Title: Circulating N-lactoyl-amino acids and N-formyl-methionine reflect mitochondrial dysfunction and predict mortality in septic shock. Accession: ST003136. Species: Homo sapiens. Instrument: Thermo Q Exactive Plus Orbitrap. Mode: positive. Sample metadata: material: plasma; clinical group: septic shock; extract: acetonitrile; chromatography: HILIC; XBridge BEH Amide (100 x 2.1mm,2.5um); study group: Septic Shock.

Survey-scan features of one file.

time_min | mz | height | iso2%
4.13 | 263.056 | 5.9e4 | -
4.13 | 330.098 | 5.6e4 | -
4.13 | 112.087 | 5.0e4 | -
4.15 | 646.415 | 6.7e5 | -
4.15 | 253.056 | 6.6e5 | -
4.15 | 247.048 | 5.7e5 | -
4.15 | 578.338 | 4.8e5 | -
4.15 | 513.299 | 4.5e5 | -
4.15 | 319.069 | 4.2e5 | -
4.15 | 397.111 | 4.2e5 | -
4.15 | 290.134 | 3.2e5 | -
4.15 | 85.028 | 3.1e5 | -
4.15 | 651.371 | 2.8e5 | -
4.15 | 794.467 | 2.4e5 | -
4.15 | 234.167 | 2.4e5 | -
4.15 | 275.124 | 2.2e5 | -
4.15 | 430.161 | 2.1e5 | -
4.15 | 477.213 | 2.0e5 | -
4.15 | 269.136 | 2.0e5 | -
4.15 | 204.042 | 1.6e5 | -
4.15 | 304.154 | 1.5e5 | -
4.15 | 236.171 | 1.5e5 | -
4.15 | 371.123 | 1.5e5 | -
4.15 | 297.106 | 1.4e5 | -
4.15 | 673.352 | 1.3e5 | -
4.15 | 455.069 | 1.2e5 | -
4.15 | 256.148 | 1.2e5 | -
4.15 | 130.050 | 1.2e5 | -
4.15 | 119.073 | 1.1e5 | -
4.15 | 321.181 | 1.1e5 | -
4.15 | 99.067 | 1.0e5 | -
4.15 | 385.220 | 8.3e4 | -
4.15 | 339.133 | 8.2e4 | -
4.15 | 629.388 | 7.9e4 | -
4.15 | 95.068 | 7.0e4 | -
4.15 | 241.105 | 6.8e4 | -
4.15 | 417.166 | 6.7e4 | -
4.15 | 164.070 | 6.3e4 | -
4.15 | 781.268 | 5.5e4 | -
4.15 | 422.195 | 5.4e4 | -
4.15 | 147.076 | 5.2e4 | -
4.15 | 583.254 | 5.0e4 | -
4.16 | 490.285 | 6.9e5 | -
4.16 | 296.149 | 5.4e5 | -
4.16 | 534.312 | 5.0e5 | -
4.16 | 451.136 | 1.9e5 | -
4.16 | 228.026 | 1.6e5 | -
4.16 | 203.053 | 1.5e5 | -
4.16 | 226.024 | 1.4e5 | -
4.16 | 302.196 | 1.3e5 | -
4.16 | 206.045 | 1.2e5 | -
4.16 | 654.228 | 1.2e5 | -
4.16 | 161.038 | 1.0e5 | -
4.16 | 243.134 | 9.4e4 | -
4.16 | 323.160 | 8.7e4 | -
4.16 | 110.071 | 7.8e4 | -
4.16 | 449.199 | 7.5e4 | -
4.16 | 305.163 | 7.2e4 | -
4.16 | 515.314 | 6.5e4 | -
4.16 | 308.172 | 6.3e4 | -
4.16 | 288.087 | 6.1e4 | -
4.16 | 457.161 | 5.9e4 | -
4.16 | 138.066 | 4.1e4 | -
4.18 | 446.259 | 9.2e5 | -
4.18 | 331.143 | 4.8e5 | -
4.18 | 154.061 | 3.6e5 | -
4.18 | 268.009 | 2.6e5 | -
4.18 | 135.003 | 2.2e5 | -
4.18 | 203.139 | 1.5e5 | -
4.18 | 173.092 | 1.1e5 | -
4.18 | 303.084 | 1.0e5 | -
4.18 | 270.006 | 8.3e4 | -
4.18 | 613.299 | 8.2e4 | -
4.18 | 226.082 | 8.1e4 | -
4.18 | 261.094 | 5.6e4 | -
4.18 | 641.316 | 5.3e4 | -
4.18 | 676.210 | 5.1e4 | -
4.20 | 233.150 | 2.1e5 | -
4.20 | 326.146 | 1.8e5 | -
4.20 | 223.020 | 1.7e5 | -
4.20 | 268.090 | 1.5e5 | -
4.20 | 255.131 | 1.4e5 | -
4.20 | 618.332 | 1.4e5 | -
4.20 | 183.088 | 1.3e5 | -
4.20 | 422.274 | 1.1e5 | -
4.20 | 325.967 | 7.7e4 | -
4.20 | 191.081 | 5.4e4 | -
4.22 | 402.233 | 9.8e5 | -
4.22 | 115.087 | 3.6e5 | -
4.22 | 657.312 | 1.1e5 | -
4.22 | 138.013 | 9.9e4 | -
4.22 | 407.189 | 6.3e4 | -
4.22 | 673.307 | 4.1e4 | -
4.24 | 574.306 | 4.4e5 | -
4.24 | 217.068 | 2.4e5 | -
4.24 | 173.128 | 2.1e5 | -
4.24 | 489.298 | 1.9e5 | -
4.24 | 188.092 | 1.7e5 | -
4.24 | 363.162 | 1.7e5 | -
4.24 | 511.283 | 1.5e5 | -
